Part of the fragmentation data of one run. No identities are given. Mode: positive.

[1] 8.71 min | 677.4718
mass	Relative intensity
166.1343	14.2
175.1302	17.3
190.8990	10.6
233.1736	14.2
282.2809	11.4
329.2286	22.8
368.3222	11.7
396.3560	11.4
522.2957	13.4
565.3439	14.2
566.3542	12.0
673.4670	17.6
674.4655	49.6
674.6394	17.0
675.3925	15.3
675.4703	70.5
675.6301	23.4
677.4724	100.0

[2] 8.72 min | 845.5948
mass	Relative intensity
184.0749	3.5
227.2031	1.9
233.1706	2.1
318.2348	1.7
325.0885	1.4
437.3308	1.6
447.3128	1.8
585.3994	1.6
723.7736	1.5
841.5107	1.6
841.5656	3.7
841.6024	3.6
842.0967	3.5
842.5728	4.1
842.6194	8.1
843.4924	3.0
843.5966	6.6
845.5961	100.0

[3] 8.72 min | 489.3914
mass	Relative intensity
107.0827	6.4
111.0789	7.1
155.1306	10.4
175.1104	11.4
203.1774	6.1
205.1199	8.6
217.2113	8.3
223.1052	6.4
289.1784	6.8
302.9544	8.6
310.3157	9.8
429.1745	7.1
429.3030	8.9
451.2215	8.0
469.3866	7.1
486.4083	6.1
487.3514	36.8
489.3897	100.0

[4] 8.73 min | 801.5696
mass	Relative intensity
87.0415	3.8
117.0920	4.6
157.1031	2.4
175.1298	2.6
184.0724	4.6
228.2066	2.8
247.1042	2.8
287.1520	2.8
505.3607	2.3
509.1920	2.6
797.1929	2.5
798.3835	2.5
798.4341	2.6
798.5632	7.2
799.5359	4.6
799.5854	8.1
799.6602	3.7
801.5729	100.0

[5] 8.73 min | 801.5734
mass	Relative intensity
141.1591	0.7
184.0757	3.6
185.0758	0.8
188.1427	0.8
227.1257	0.7
227.1992	2.5
228.2048	1.8
324.2358	0.7
360.2538	0.8
601.3878	0.8
797.5340	0.8
797.6096	2.0
798.2137	0.7
798.5296	1.6
798.6216	0.9
798.6753	0.9
799.5363	2.7
801.5710	100.0

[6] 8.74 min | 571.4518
mass	Relative intensity
131.0947	5.9
161.0907	6.7
164.1131	5.9
171.0974	5.5
223.1781	6.3
227.1175	6.7
249.1873	6.1
309.2231	6.1
317.1709	6.5
319.1880	9.0
376.2440	5.9
382.1169	7.1
568.3057	5.4
568.3545	6.3
568.4524	5.7
569.3696	18.0
569.4235	11.9
571.4529	100.0

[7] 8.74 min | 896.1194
mass	Relative intensity
127.0765	17.9
165.0831	13.6
166.1282	15.7
235.1769	21.3
380.2786	14.5
385.2277	16.2
441.2404	14.5
523.3508	14.0
663.2239	14.0
697.4252	14.9
873.8340	16.2
892.5997	17.4
892.6391	26.4
892.6920	17.4
893.5887	21.3
893.6613	100.0
894.5692	15.7
896.1124	72.8

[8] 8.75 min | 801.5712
mass	Relative intensity
117.0925	0.8
184.0719	3.6
227.2009	1.6
228.2045	0.9
247.2193	0.6
267.1568	0.7
482.3734	0.7
601.3981	2.3
746.4927	0.8
797.5248	1.2
797.6254	1.6
798.5544	1.2
798.6245	1.8
799.4304	0.6
799.5316	1.4
799.5968	1.6
799.6826	0.8
801.5720	100.0

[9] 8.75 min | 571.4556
mass	Relative intensity
167.0285	6.4
201.0928	8.1
228.1463	7.2
228.8211	7.2
247.1382	6.2
296.2490	7.7
319.1852	8.3
411.3639	9.4
416.3234	11.3
500.3496	6.8
568.4435	8.1
568.4829	8.9
569.0408	7.7
569.3165	8.5
569.4127	14.3
569.4517	10.6
569.5856	9.4
571.4571	100.0

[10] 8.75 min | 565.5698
mass	Relative intensity
102.0580	6.7
153.1422	6.7
196.1787	6.5
258.2344	7.5
281.2924	76.5
282.2783	80.8
283.2782	17.2
285.2029	6.7
299.3085	20.4
309.3341	6.7
310.3128	33.8
311.3156	9.1
409.7682	6.3
562.5651	100.0
562.6715	6.1
563.4157	12.1
563.5692	34.2
565.5632	50.6

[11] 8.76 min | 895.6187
mass	Relative intensity
87.0564	9.8
175.0775	8.8
175.1346	8.5
205.1639	10.5
241.1228	8.0
271.1657	9.0
302.7086	8.3
436.3207	8.5
460.2173	8.0
571.4446	8.0
874.0877	10.0
891.6166	32.1
892.0895	10.8
892.6738	11.0
893.1332	8.5
893.5994	16.0
893.6517	40.1
895.6143	100.0

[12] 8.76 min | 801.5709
mass	Relative intensity
175.1312	2.4
184.0712	4.3
185.0837	1.5
227.1976	1.5
248.1635	1.5
283.2383	1.6
382.9488	1.7
529.3829	2.3
601.3979	2.3
693.9595	1.4
797.5228	1.9
797.6122	3.3
798.5427	2.4
798.6710	2.4
799.4127	2.8
799.5524	4.9
799.6796	1.9
801.5718	100.0

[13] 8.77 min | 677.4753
mass	Relative intensity
116.0767	10.7
117.0887	12.1
263.1714	11.6
285.2034	41.2
365.1656	10.2
548.3504	10.2
565.3487	20.6
566.3738	11.0
617.4474	13.6
635.4681	17.5
637.4691	11.9
673.5233	11.0
674.4622	22.0
674.5228	33.1
674.6636	11.0
675.4832	56.2
675.6129	29.9
677.4693	100.0

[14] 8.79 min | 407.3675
mass	Relative intensity
107.0892	12.3
121.1024	6.8
137.1335	9.0
145.1050	7.8
147.1248	10.4
161.1354	7.2
171.1178	11.7
184.0719	14.9
191.1829	10.8
201.1676	10.0
203.1790	34.4
217.1925	8.4
255.2085	7.6
264.2950	7.2
265.2794	8.6
269.2256	11.7
405.1763	11.7
407.3672	100.0

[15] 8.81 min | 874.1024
mass	Relative intensity
101.0947	4.8
157.0887	3.8
231.1597	5.1
266.1797	4.4
283.7051	4.6
333.2266	4.4
505.3354	7.0
506.3283	4.3
830.5181	4.3
869.4838	3.9
869.6401	4.1
870.6071	4.4
871.1190	13.1
871.5507	13.6
871.6283	16.8
871.7112	6.5
872.1190	6.6
874.1032	100.0

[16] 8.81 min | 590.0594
mass	Relative intensity
80.9464	15.1
107.0839	12.8
117.0855	12.1
118.0954	18.9
137.1037	12.8
283.2825	12.8
307.1853	17.0
331.7200	17.0
380.4509	14.0
411.3553	17.4
559.0192	14.7
587.4246	28.3
587.5496	86.0
587.8230	12.5
588.4388	12.1
588.4681	14.3
588.5479	63.7
590.0594	100.0

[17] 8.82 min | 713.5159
mass	Relative intensity
165.1657	2.3
169.1130	2.5
171.1445	1.9
228.1983	2.4
261.1378	2.0
323.1912	2.0
411.2774	1.9
412.9547	2.0
419.2309	2.6
439.2372	2.0
459.2808	3.5
477.2744	2.0
550.3488	2.3
569.3586	1.9
710.4932	4.3
711.4824	9.0
711.5285	9.9
713.5181	100.0

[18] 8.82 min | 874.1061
mass	Relative intensity
117.0894	4.8
166.1301	3.9
233.1845	5.9
264.1891	4.1
320.2391	4.9
389.2664	4.8
400.3200	4.1
484.3312	4.1
505.3382	4.4
635.4587	4.6
815.6787	4.1
870.6341	5.6
871.1621	6.2
871.5583	4.3
871.6219	14.5
872.1050	4.1
872.5882	30.1
874.1042	100.0

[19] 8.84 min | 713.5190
mass	Relative intensity
117.0880	0.9
137.1059	0.6
157.1212	0.9
227.2016	0.6
275.2102	0.7
282.2792	1.1
443.3251	0.6
513.3478	0.9
709.4869	0.6
709.5739	1.2
709.9719	0.6
710.4539	1.0
710.5831	1.0
711.4421	1.0
711.4808	1.3
711.5175	1.1
711.5925	1.4
713.5169	100.0

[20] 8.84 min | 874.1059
mass	Relative intensity
117.0882	3.3
159.1387	3.3
291.1944	4.6
563.3691	3.8
617.4644	3.7
642.4984	3.5
700.3459	3.5
711.9611	3.5
858.6680	4.3
862.6196	4.6
870.1149	4.9
870.6190	3.7
871.1125	9.5
871.6292	12.9
872.1382	3.5
872.4078	3.5
872.5940	13.3
874.1031	100.0

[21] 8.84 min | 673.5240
mass	Relative intensity
113.0657	16.5
143.0829	9.6
166.0899	10.4
166.1265	14.2
391.2507	11.6
417.2216	10.4
478.2609	10.1
637.4805	11.0
639.3405	11.0
653.7785	16.2
669.9501	18.3
670.4526	13.3
670.5046	15.1
670.5638	10.4
671.4490	19.1
671.5048	19.4
671.5443	15.4
673.5173	100.0

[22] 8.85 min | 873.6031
mass	Relative intensity
184.0759	4.1
281.1335	2.6
385.0224	2.6
411.2505	2.5
447.3009	3.5
477.3299	2.9
481.4096	2.8
561.3580	3.1
705.5035	2.6
815.2526	3.3
869.5317	2.9
869.6484	8.0
870.4502	2.8
870.6256	4.5
871.4668	2.6
871.6237	17.1
872.0942	5.0
873.6048	100.0

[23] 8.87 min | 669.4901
mass	Relative intensity
135.0791	6.8
193.0904	8.3
217.1821	5.3
223.0484	6.1
244.1641	5.5
252.1885	5.5
283.1715	6.6
285.2099	5.6
380.2348	5.6
385.1945	5.5
389.2333	5.6
390.2340	8.0
429.2618	5.6
625.4427	6.0
666.4706	6.6
667.4965	18.4
667.7843	7.7
669.4985	100.0

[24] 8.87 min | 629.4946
mass	Relative intensity
117.0930	10.9
163.1089	10.9
173.0770	10.9
195.1484	10.3
203.1783	14.6
282.2709	10.9
307.1715	9.7
311.3179	12.2
331.1826	10.0
337.2132	10.9
444.2741	10.3
456.4215	10.0
523.3286	11.2
626.4534	11.2
626.6216	14.0
627.3329	13.4
627.4593	35.8
629.4919	100.0

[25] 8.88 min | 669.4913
mass	Relative intensity
108.0820	2.1
171.9729	1.2
233.8111	1.2
235.1318	1.7
312.7398	1.1
325.8880	1.3
382.2363	1.1
385.2256	1.4
423.3563	1.3
540.3383	2.0
665.4318	1.5
666.4337	1.4
666.5115	1.3
667.4456	4.0
667.4937	2.9
667.7030	1.6
667.9631	1.4
669.4921	100.0

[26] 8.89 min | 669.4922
mass	Relative intensity
87.0417	0.7
184.0727	0.9
228.2053	0.7
239.1500	0.5
247.1619	0.5
353.2719	0.5
368.3383	0.8
385.2278	0.6
413.2750	0.5
469.3150	0.5
650.5643	0.5
665.5112	0.5
665.8770	0.6
666.4144	0.8
666.4891	1.4
667.4764	1.8
667.5075	2.1
669.4915	100.0

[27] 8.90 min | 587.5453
mass	Relative intensity
79.0645	3.7
97.1016	2.9
191.9624	3.2
244.1633	3.6
253.1522	2.9
295.1629	3.2
340.2295	3.1
352.9334	3.1
428.2549	2.9
476.0014	4.2
477.2929	3.5
504.0657	3.8
558.0211	16.1
584.4493	9.2
584.4910	3.1
585.3900	6.6
585.4675	21.8
587.5472	100.0

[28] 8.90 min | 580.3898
mass	Relative intensity
89.0577	11.2
125.0969	10.9
175.1425	10.5
223.1096	12.1
282.2749	22.7
286.2010	12.5
296.2480	13.4
310.3109	16.3
395.0685	10.5
409.7734	14.7
438.2839	11.5
558.0408	10.9
577.3466	15.0
577.3851	18.2
577.4692	10.9
577.9076	11.5
578.5484	19.2
580.3849	100.0

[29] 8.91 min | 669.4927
mass	Relative intensity
87.0391	1.3
89.0581	1.3
99.0779	1.7
137.1086	2.1
175.1362	1.5
184.8913	2.3
185.1143	1.0
282.2830	1.4
391.2330	1.0
412.2583	1.1
630.4887	1.4
665.9369	1.4
666.3832	1.2
666.4370	1.6
666.5179	2.3
667.3316	2.0
667.5161	3.5
669.4919	100.0

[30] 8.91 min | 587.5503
mass	Relative intensity
184.0239	2.3
204.9653	3.7
209.1188	2.6
247.9512	2.9
281.3021	2.3
301.1358	3.5
352.0039	2.8
396.9377	2.8
406.2454	3.3
413.9871	3.6
443.3452	2.4
549.3287	2.8
558.0172	20.5
568.3570	3.3
585.2390	2.5
585.4737	19.9
586.0494	17.1
587.5505	100.0

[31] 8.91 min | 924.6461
mass	Relative intensity
87.0430	4.0
175.1354	7.1
321.9303	7.4
337.9500	5.2
357.0135	4.8
433.9309	5.3
453.9304	4.2
677.9758	9.4
789.9854	8.4
791.0019	5.8
920.7065	7.2
921.7159	4.4
921.7953	4.4
922.0092	100.0
922.6286	4.5
922.7326	4.5
923.0217	30.9
924.6365	36.9

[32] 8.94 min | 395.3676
mass	Relative intensity
81.0659	13.8
91.0531	12.0
115.0917	6.8
119.0840	8.3
130.0967	14.6
133.0982	15.8
135.1194	8.6
145.1147	12.7
157.1022	8.1
159.1223	10.1
184.0761	16.9
205.0836	7.3
213.1720	7.0
241.1945	8.8
287.2679	10.7
393.2154	12.5
393.2823	7.0
395.3674	100.0

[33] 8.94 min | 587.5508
mass	Relative intensity
108.0833	3.8
117.0902	6.2
123.0496	4.1
133.0829	3.5
171.1432	3.7
173.0978	4.5
241.1513	6.9
250.8638	3.8
281.3218	3.5
282.3016	3.5
332.9377	4.5
445.9126	3.9
455.9854	5.6
511.4604	4.5
558.0129	15.8
585.3466	4.9
585.4594	22.0
587.5495	100.0

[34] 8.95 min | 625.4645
mass	Relative intensity
540.0076	5.9
622.0289	100.0
623.0319	30.0
625.4650	10.5

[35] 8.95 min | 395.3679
mass	Relative intensity
81.0673	40.2
95.0870	34.9
114.0532	42.4
125.0980	22.0
130.0932	22.7
145.1007	100.0
147.1201	24.2
149.1334	47.0
159.1134	33.4
183.1148	24.2
185.1317	53.8
187.1490	30.3
201.1709	30.3
205.1944	25.0
301.2906	40.2
336.2116	25.0
360.2630	23.5
393.2111	37.9

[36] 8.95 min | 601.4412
mass	Relative intensity
99.0790	10.6
108.0835	13.7
122.0660	13.5
133.0493	9.3
175.1385	10.4
181.0909	9.6
223.1112	12.2
227.1967	36.3
229.1533	9.3
317.1714	100.0
318.1774	13.2
345.2103	9.3
371.2368	11.7
598.4131	9.8
598.8983	12.4
599.4271	15.3
599.4666	16.6
601.4487	75.9

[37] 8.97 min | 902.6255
mass	Relative intensity
99.0769	8.6
108.0838	11.7
117.0927	8.0
166.1283	8.0
175.1353	5.5
233.1724	6.3
254.1859	7.3
306.1337	8.1
349.2642	6.2
445.3610	5.7
503.3542	5.9
726.4915	5.7
853.5845	6.0
899.5830	7.2
899.6624	7.6
900.1088	7.3
900.6418	7.5
902.6238	100.0

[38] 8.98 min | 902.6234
mass	Relative intensity
173.1142	5.7
215.1439	7.3
217.1588	7.6
219.1438	6.0
233.1750	4.9
302.2058	6.5
325.2043	5.0
349.2607	7.2
381.9561	6.9
505.3450	5.1
562.4763	6.0
621.4623	5.0
899.1708	5.7
899.6202	10.1
899.6971	7.3
900.1424	20.7
900.6765	7.1
902.6215	100.0

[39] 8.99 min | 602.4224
mass	Relative intensity
123.0737	8.3
164.9867	11.6
215.1461	12.1
267.1830	10.2
281.2966	8.8
317.1704	29.0
318.1693	15.7
319.1948	9.0
331.2003	13.3
389.2176	8.6
408.7693	8.6
409.2702	15.0
411.3620	100.0
412.3654	46.8
487.3304	9.7
599.3984	15.0
599.4315	23.5
599.4819	11.9

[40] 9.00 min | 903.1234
mass	Relative intensity
166.1318	5.6
175.1314	7.9
195.1438	4.6
224.1841	6.7
233.1761	6.7
322.2330	6.3
335.2414	7.7
349.2650	4.5
567.3301	4.8
714.4342	5.0
898.6768	5.6
899.1304	5.4
899.6379	9.3
900.1373	10.5
900.6560	14.2
900.7416	5.0
901.1460	10.1
903.1334	100.0

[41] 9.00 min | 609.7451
mass	Relative intensity
169.1365	9.0
186.1250	19.1
211.1125	10.4
234.1998	9.6
282.2807	20.2
329.2310	9.0
339.3313	11.5
389.2534	10.7
447.2785	12.3
496.3333	11.2
571.6826	9.0
573.5448	10.1
606.5983	17.2
607.4077	17.5
607.4421	13.7
607.5034	10.4
607.6000	10.7
609.7443	100.0

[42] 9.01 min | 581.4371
mass	Relative intensity
189.1036	2.9
225.0842	3.6
296.2230	4.6
297.2451	2.8
297.2773	3.6
304.1284	4.9
351.2807	3.3
522.3419	3.2
558.0293	5.1
561.3644	3.3
564.4746	3.8
578.3845	3.8
579.3401	3.2
579.4390	3.3
579.5142	6.5
579.5557	5.4
579.6953	2.9
581.4388	100.0

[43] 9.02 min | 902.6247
mass	Relative intensity
99.0812	4.1
146.9820	3.6
175.1372	8.1
244.1630	4.1
266.0411	4.1
298.8739	5.2
302.2035	8.7
313.2224	4.1
375.1755	4.7
519.2910	4.9
632.9220	4.7
853.5756	4.1
887.3364	4.4
898.5535	6.0
899.6138	5.3
899.6964	7.9
900.6470	10.9
902.6274	100.0

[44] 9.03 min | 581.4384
mass	Relative intensity
113.0945	4.2
160.0765	4.2
179.0337	3.8
225.2048	3.8
281.2888	4.0
327.2039	3.5
369.2903	4.1
373.9689	3.5
415.1963	4.0
492.2634	4.2
509.2693	3.6
562.4476	4.7
578.3932	3.7
578.5560	5.4
579.2896	4.1
579.4596	9.1
579.5161	5.4
581.4390	100.0

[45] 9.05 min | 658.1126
mass	Relative intensity
157.1268	17.2
186.1136	15.6
224.1703	14.4
318.9676	15.6
360.2536	14.4
375.2251	16.0
380.7544	14.4
401.2345	36.0
402.2367	21.6
403.2413	35.6
404.2495	20.0
593.6676	20.0
621.4261	21.2
654.4507	25.6
654.9587	17.6
655.5090	39.6
656.5040	23.2
658.1078	100.0

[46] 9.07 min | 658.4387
mass	Relative intensity
101.0929	8.0
108.0786	7.8
171.1105	9.6
191.0066	8.4
199.0961	7.5
251.1796	8.2
253.1974	8.0
304.8650	7.5
325.1737	9.4
401.2419	11.0
403.2464	28.1
432.9988	7.5
480.0092	10.5
653.2932	7.5
655.3989	9.8
655.4565	13.7
656.4727	7.3
658.4468	100.0

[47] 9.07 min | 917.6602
mass	Relative intensity
99.0814	11.5
291.2147	10.0
301.2441	11.0
313.2029	10.2
321.9155	8.7
433.9449	10.2
563.9587	13.1
657.9733	9.7
667.2694	8.1
677.9766	17.3
789.9846	18.6
871.8443	9.2
909.5423	10.2
913.6899	8.4
914.6797	13.6
915.6174	8.9
915.6875	10.0
917.6534	100.0

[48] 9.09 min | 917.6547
mass	Relative intensity
87.0408	4.8
117.0900	12.7
120.9849	4.8
138.0634	4.2
175.1295	4.5
256.2350	4.5
273.7039	6.1
319.9323	4.5
448.2871	4.2
543.9557	5.9
565.9356	5.8
672.7642	4.5
677.9743	6.1
789.9885	10.7
838.4766	4.8
914.6784	10.3
915.6508	9.1
917.6550	100.0

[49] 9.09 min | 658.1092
mass	Relative intensity
97.1003	14.8
108.0840	15.2
224.1668	24.2
234.1702	20.6
241.1691	16.1
303.0933	21.5
304.2290	17.0
373.2393	14.8
383.1255	16.6
403.2470	60.1
404.2534	17.9
517.3179	15.2
545.3566	15.2
654.4980	22.4
655.3995	25.6
655.5069	49.8
656.5199	19.7
658.1087	100.0

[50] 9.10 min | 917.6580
mass	Relative intensity
115.0813	13.1
229.1451	14.8
246.9222	12.7
279.1973	14.3
400.1283	13.5
489.2368	17.3
492.1696	13.9
565.9359	19.0
575.0104	14.3
587.3619	14.3
677.9725	22.4
769.9718	13.9
789.9503	21.1
790.0084	26.6
863.2471	24.0
914.6585	28.3
915.6941	20.7
917.6466	100.0

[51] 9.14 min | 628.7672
mass	Relative intensity
81.0291	22.5
99.0773	18.2
117.0890	47.4
179.1175	36.0
215.1452	32.6
224.1734	17.8
233.0951	16.9
233.1744	23.3
265.1397	16.5
306.8666	16.5
310.3112	23.3
317.8982	19.5
415.2410	19.9
625.0483	19.1
625.5009	39.4
626.3295	19.5
626.4977	22.0
628.7580	100.0

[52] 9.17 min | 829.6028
mass	Relative intensity
137.1069	2.2
184.0745	4.8
253.1903	2.3
256.2230	2.1
283.2573	3.3
417.2551	2.9
514.3334	2.3
562.0306	2.1
724.0703	2.8
741.4811	2.3
787.2790	2.4
825.6084	6.0
826.5765	7.6
826.6539	3.4
827.5938	12.4
827.7958	2.4
828.0880	3.0
829.6094	100.0

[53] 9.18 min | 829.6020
mass	Relative intensity
149.0953	4.3
157.0170	4.7
175.1336	4.5
184.0723	5.3
207.1314	4.1
283.2615	5.6
313.1205	4.7
352.2148	4.7
537.2905	6.6
601.4016	5.1
629.4380	6.0
825.6501	8.6
826.6461	8.9
827.4750	4.3
827.5291	8.4
827.5824	4.4
827.6717	11.2
829.6007	100.0

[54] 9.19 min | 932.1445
mass	Relative intensity
264.1769	5.5
283.2700	5.8
440.2464	5.3
643.3990	6.2
841.1378	8.4
845.0788	5.5
852.0947	7.6
875.0913	5.5
878.2529	5.7
927.6440	7.2
928.6705	8.0
928.9556	5.7
929.6330	8.0
929.6711	7.0
929.7167	6.0
930.1541	7.8
930.5670	11.1
932.1519	100.0

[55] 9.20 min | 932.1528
mass	Relative intensity
157.1230	7.7
233.1877	9.1
278.0220	6.9
369.3444	9.3
451.4006	7.4
560.4420	7.7
677.4617	7.4
705.4839	7.4
744.0562	10.3
765.0298	6.9
820.6108	7.7
921.7170	7.2
928.5781	10.3
928.6829	10.0
929.1793	13.2
929.6565	31.6
929.7483	7.7
932.1494	100.0

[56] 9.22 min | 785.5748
mass	Relative intensity
115.0742	8.2
184.0819	3.7
196.1386	3.0
199.1318	2.9
227.2012	4.4
245.1420	4.2
283.2661	4.9
363.3022	3.3
397.0062	3.0
527.4429	2.6
557.3731	3.1
665.4854	3.4
736.5996	2.9
781.5543	3.1
781.6339	3.4
782.7708	3.2
783.5435	8.4
785.5749	100.0

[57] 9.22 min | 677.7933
mass	Relative intensity
175.1399	14.4
215.1514	18.8
234.8365	21.2
399.2005	19.6
413.1302	13.6
511.3333	15.2
545.8666	14.0
581.1075	15.2
651.9880	14.0
674.5107	17.2
674.6317	27.2
674.9551	19.6
675.3848	14.0
675.4464	14.8
675.4960	21.2
675.6046	14.4
675.9657	18.4
677.7888	100.0

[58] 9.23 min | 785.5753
mass	Relative intensity
123.0437	4.0
176.0927	3.6
182.0951	2.8
233.1784	2.8
279.8800	3.0
639.0862	3.7
698.4743	2.8
707.1496	3.0
760.4261	3.7
781.1998	3.2
781.5305	2.7
781.6052	4.0
782.8273	3.7
783.0273	5.1
783.5016	4.5
783.5973	8.9
784.0492	3.6
785.5711	100.0

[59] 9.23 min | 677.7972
mass	Relative intensity
117.0932	8.9
137.1035	10.6
175.1281	9.5
273.1798	9.2
282.2896	10.1
299.1843	9.2
309.2415	9.2
337.2151	12.3
445.3416	9.8
540.3672	9.8
551.2844	9.5
630.9744	12.9
673.4318	10.3
675.4185	11.7
675.5191	11.7
675.6174	14.5
675.6597	14.0
677.7872	100.0

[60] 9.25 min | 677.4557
mass	Relative intensity
123.1155	6.0
137.1121	6.2
175.1312	10.3
204.1523	6.0
252.1619	8.5
257.8291	6.7
391.2415	23.6
398.2742	6.5
398.7863	6.0
402.2520	7.9
447.2904	7.7
660.5768	6.7
663.2543	9.7
674.4744	17.9
674.9711	9.5
675.5180	18.8
675.6153	15.7
677.4590	100.0

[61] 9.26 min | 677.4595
mass	Relative intensity
99.0816	10.9
117.0875	9.8
185.1125	9.6
235.1628	14.9
296.0720	10.1
309.2388	9.8
329.2258	9.6
391.2391	17.6
408.7733	9.3
585.3839	9.6
674.4659	12.0
674.6992	11.7
675.0173	9.8
675.3542	9.8
675.4670	14.6
675.5229	27.9
675.6097	14.4
677.4626	100.0

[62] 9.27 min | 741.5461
mass	Relative intensity
108.0849	3.5
177.1178	3.9
228.1768	3.7
283.2621	3.7
407.2280	3.4
485.2931	5.1
735.9924	3.9
738.4900	4.9
738.5877	4.2
739.0318	6.0
739.1768	3.7
739.4092	4.3
739.4591	3.8
739.5063	9.7
739.5565	12.7
739.6382	3.9
739.8412	5.1
741.5493	100.0

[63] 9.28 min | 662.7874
mass	Relative intensity
108.0855	17.7
118.0978	21.9
159.1267	14.4
190.1389	16.3
196.1364	16.3
215.1489	15.3
233.1759	16.3
253.1933	15.8
409.2672	15.8
434.3052	16.3
505.3385	14.9
510.8158	18.1
590.4962	14.9
657.3871	14.9
659.5094	27.9
660.4651	23.7
660.5195	28.4
662.7814	100.0

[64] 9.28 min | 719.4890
mass	Relative intensity
99.0796	31.6
108.0781	18.1
121.0934	21.1
277.1144	18.7
353.2683	25.1
368.9893	21.6
387.2358	21.1
468.8098	18.7
504.3663	21.6
518.8373	20.5
663.4344	18.7
715.8184	24.0
716.5677	19.3
716.6590	18.7
717.5137	27.5
717.6341	35.7
717.9532	27.5
719.4925	100.0

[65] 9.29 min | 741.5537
mass	Relative intensity
81.0313	33.0
81.0675	38.8
137.1080	34.0
186.1263	40.8
218.1708	32.0
272.2011	36.9
317.1794	38.8
331.2526	38.8
349.1873	34.9
381.2390	38.8
396.3918	34.0
411.3513	35.9
485.2765	38.8
719.6193	59.2
737.4895	54.4
737.7672	48.5
739.5085	100.0
739.6281	42.7

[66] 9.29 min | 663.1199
mass	Relative intensity
144.0921	9.1
196.1343	10.0
234.8352	9.4
299.1795	10.3
309.2757	8.9
376.2582	14.3
427.3002	9.1
438.2924	13.7
439.2018	11.1
453.1049	11.7
557.9883	9.4
563.3793	9.7
660.4864	9.7
660.5306	18.6
661.4641	21.7
661.5239	10.3
661.5756	12.6
663.1149	100.0

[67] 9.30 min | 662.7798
mass	Relative intensity
99.0738	13.7
108.0854	16.8
137.1133	12.7
175.1346	19.2
233.1756	18.2
266.1790	12.7
273.8759	13.0
344.8929	14.7
492.3197	14.7
549.0557	14.4
644.4382	14.0
659.1133	13.7
659.4368	17.1
659.4894	21.9
659.5386	25.0
660.4609	31.2
660.9438	13.0
662.7786	100.0

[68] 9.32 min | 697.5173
mass	Relative intensity
89.0579	9.0
108.0846	10.8
117.0921	16.1
283.2652	24.6
385.2316	10.8
410.3030	12.1
623.4006	9.8
694.0029	10.3
694.4745	19.3
694.9945	20.1
695.1034	11.3
695.2234	16.3
695.3624	12.6
695.4476	10.3
695.4937	38.7
695.5337	25.6
695.8522	12.6
697.5132	100.0

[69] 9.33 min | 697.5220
mass	Relative intensity
117.0921	6.3
155.0968	4.7
175.1315	5.3
206.1345	5.0
223.1362	4.8
233.1820	8.0
244.1544	4.7
259.8470	5.0
325.9038	5.3
351.1099	5.0
469.3137	5.3
470.2601	5.0
473.9734	5.4
666.5723	5.0
694.4463	9.8
695.2272	25.1
695.4855	21.6
697.5207	100.0

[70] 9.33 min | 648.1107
mass	Relative intensity
81.0295	11.6
117.0897	23.6
133.0908	8.9
157.1205	10.4
175.1344	20.5
241.1530	8.6
244.1497	8.4
259.1130	8.4
264.2637	21.0
272.1788	13.4
315.8791	9.1
360.2495	15.7
419.3315	8.6
591.1846	11.1
645.4663	14.4
645.5043	14.9
646.5243	10.4
648.1013	100.0

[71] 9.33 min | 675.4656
mass	Relative intensity
117.0907	10.5
175.1333	16.0
228.1491	7.0
233.1604	9.9
253.0937	8.8
283.2629	9.7
295.2888	7.7
300.9355	7.3
403.2818	8.3
425.3368	8.1
448.3036	7.3
647.4487	15.2
668.4705	8.1
671.5010	8.6
672.9638	14.5
673.4760	9.7
673.9647	8.8
675.4682	100.0

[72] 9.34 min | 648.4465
mass	Relative intensity
108.0827	17.3
117.0912	11.7
175.1322	11.3
186.1254	15.6
195.1141	7.7
215.1474	7.1
234.8339	8.8
235.1652	7.3
264.2686	20.3
273.1063	7.3
273.1822	8.5
311.1767	7.5
331.2212	9.4
645.4857	9.4
645.5580	12.4
645.6953	8.8
646.4896	10.0
648.4404	100.0

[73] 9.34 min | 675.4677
mass	Relative intensity
79.0589	9.5
101.0968	10.9
123.0835	8.5
207.1089	8.5
247.8340	14.9
279.2044	7.2
282.2724	7.2
291.2333	8.0
295.1333	7.0
329.2280	7.5
391.2475	14.4
393.3514	7.2
460.3612	7.5
654.4879	7.2
672.4388	18.4
672.9867	12.2
673.4787	33.3
675.4631	100.0

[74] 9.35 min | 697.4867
mass	Relative intensity
115.0742	8.6
190.1285	6.8
216.1470	6.6
277.2075	7.6
311.8862	6.8
322.1973	6.4
329.2260	5.6
343.1883	6.0
503.3069	6.8
525.8526	6.2
596.5008	5.6
619.3954	6.8
695.0016	20.0
695.1910	7.0
695.2373	19.3
695.4681	14.4
695.5435	13.8
697.4786	100.0
